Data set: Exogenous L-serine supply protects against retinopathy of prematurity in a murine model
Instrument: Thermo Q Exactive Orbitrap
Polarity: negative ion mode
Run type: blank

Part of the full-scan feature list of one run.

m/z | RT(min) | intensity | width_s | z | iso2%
179.054 | 9.60 | 2.0e4 | 11 | - | -
201.077 | 9.60 | 1.8e4 | 37 | - | -
211.072 | 9.60 | 1.6e4 | 34 | - | -
142.040 | 9.60 | 1.3e4 | 37 | - | -
188.093 | 9.60 | 1.0e4 | 38 | - | -
176.056 | 9.60 | 1.0e4 | 11 | - | -
170.046 | 9.60 | 1.0e4 | 21 | - | -
220.083 | 9.60 | 8.6e3 | 10 | - | -
172.050 | 9.60 | 8.2e3 | 23 | - | -
134.058 | 9.60 | 7.0e3 | 18 | - | -
231.099 | 9.60 | 6.1e3 | 43 | - | -
190.061 | 9.60 | 6.1e3 | 10 | - | -
187.061 | 9.62 | 3.2e4 | 21 | - | -
161.045 | 9.62 | 3.1e4 | 22 | - | -
121.039 | 9.62 | 2.8e4 | 36 | - | -
158.046 | 9.62 | 2.4e4 | 36 | - | -
134.071 | 9.62 | 2.1e4 | 33 | - | -
108.055 | 9.62 | 2.0e4 | 33 | - | -
93.008 | 9.62 | 1.9e4 | 22 | - | -
162.077 | 9.62 | 1.8e4 | 22 | - | -
117.019 | 9.62 | 1.7e4 | 14 | - | -
237.088 | 9.62 | 1.6e4 | 38 | - | -
137.045 | 9.62 | 1.5e4 | 17 | - | -
108.032 | 9.62 | 1.5e4 | 30 | - | -
200.056 | 9.62 | 1.4e4 | 23 | - | -
147.030 | 9.62 | 1.4e4 | 14 | - | -
152.045 | 9.62 | 1.4e4 | 18 | - | -
199.072 | 9.62 | 1.4e4 | 33 | - | -
166.061 | 9.62 | 1.4e4 | 14 | - | -
135.030 | 9.62 | 1.3e4 | 30 | - | -
98.035 | 9.62 | 1.3e4 | 17 | - | -
205.072 | 9.62 | 1.2e4 | 26 | - | -
143.035 | 9.62 | 1.2e4 | 29 | - | -
241.083 | 9.62 | 1.1e4 | 23 | - | -
164.056 | 9.62 | 8.9e3 | 22 | - | -
178.072 | 9.62 | 8.9e3 | 33 | - | -
119.035 | 9.62 | 8.4e3 | 37 | - | -
197.082 | 9.62 | 8.1e3 | 30 | - | -
138.029 | 9.62 | 8.0e3 | 23 | - | -
137.071 | 9.62 | 7.6e3 | 26 | - | -
232.083 | 9.62 | 7.4e3 | 36 | - | -
149.082 | 9.62 | 7.3e3 | 34 | - | -
282.110 | 9.62 | 6.5e3 | 18 | - | -
206.067 | 9.62 | 6.5e3 | 34 | - | -
214.108 | 9.62 | 6.2e3 | 8 | - | -
174.041 | 9.62 | 6.2e3 | 10 | - | -
93.045 | 9.62 | 5.9e3 | 18 | - | -
176.045 | 9.62 | 5.9e3 | 26 | - | -
76.981 | 9.62 | 5.6e3 | 12 | - | -
149.070 | 9.62 | 5.6e3 | 13 | - | -
151.061 | 9.64 | 1.4e4 | 30 | - | -
158.071 | 9.64 | 1.3e4 | 23 | - | -
172.915 | 9.64 | 1.3e4 | 29 | - | -
69.008 | 9.64 | 7.8e3 | 21 | - | -
166.956 | 9.64 | 6.1e3 | 81 | - | -
139.061 | 9.64 | 6.0e3 | 38 | - | -
268.094 | 9.64 | 5.5e3 | 17 | - | -
125.071 | 9.64 | 5.3e3 | 8 | - | -
216.920 | 9.69 | 1.5e4 | 36 | - | -
337.897 | 9.69 | 5.6e3 | 29 | - | -
242.103 | 9.71 | 1.1e4 | 44 | - | -
137.023 | 9.71 | 9.4e3 | 10 | - | -
134.042 | 9.71 | 6.9e3 | 69 | - | -
84.707 | 9.71 | 6.0e3 | 22 | - | -
120.043 | 9.71 | 5.8e3 | 14 | - | -
138.940 | 9.71 | 5.3e3 | 19 | - | -
187.000 | 9.73 | 1.3e4 | 8 | - | -
262.917 | 9.73 | 8.4e3 | 7 | - | -
122.054 | 9.73 | 6.5e3 | 50 | - | -
128.938 | 9.76 | 6.4e3 | 19 | - | -
270.879 | 9.76 | 5.1e3 | 44 | - | -
240.088 | 9.78 | 9.8e3 | 41 | - | -
257.114 | 9.78 | 8.5e3 | 33 | - | -
331.070 | 9.78 | 7.9e3 | 8 | - | -
266.115 | 9.78 | 7.4e3 | 34 | - | -
221.932 | 9.78 | 6.3e3 | 61 | - | -
84.027 | 9.78 | 6.2e3 | 12 | - | -
212.056 | 9.78 | 5.2e3 | 11 | - | -
270.110 | 9.78 | 5.2e3 | 25 | - | -
94.040 | 9.80 | 6.9e3 | 37 | - | -
267.099 | 9.80 | 6.7e3 | 38 | - | -
116.070 | 9.80 | 6.7e3 | 8 | - | -
188.081 | 9.80 | 6.3e3 | 16 | - | -
88.489 | 9.80 | 5.7e3 | 94 | - | -
180.076 | 9.83 | 8.0e3 | 33 | - | -
115.938 | 9.83 | 5.4e3 | 11 | - | -
341.205 | 9.85 | 6.6e3 | 54 | - | -
78.385 | 9.85 | 6.5e3 | 37 | - | -
173.045 | 9.87 | 1.8e4 | 8 | - | -
107.055 | 9.87 | 8.8e3 | 40 | - | -
179.056 | 9.87 | 8.7e3 | 19 | - | -
136.014 | 9.87 | 6.3e3 | 91 | - | -
218.067 | 9.87 | 6.0e3 | 36 | - | -
191.056 | 9.87 | 6.0e3 | 16 | - | -
108.044 | 9.87 | 5.4e3 | 11 | - | -
180.065 | 9.92 | 1.0e4 | 15 | - | -
132.019 | 9.92 | 6.3e3 | 8 | - | -
269.114 | 9.92 | 6.2e3 | 14 | - | -
168.076 | 9.92 | 6.0e3 | 14 | - | -
84.044 | 9.92 | 5.8e3 | 19 | - | -
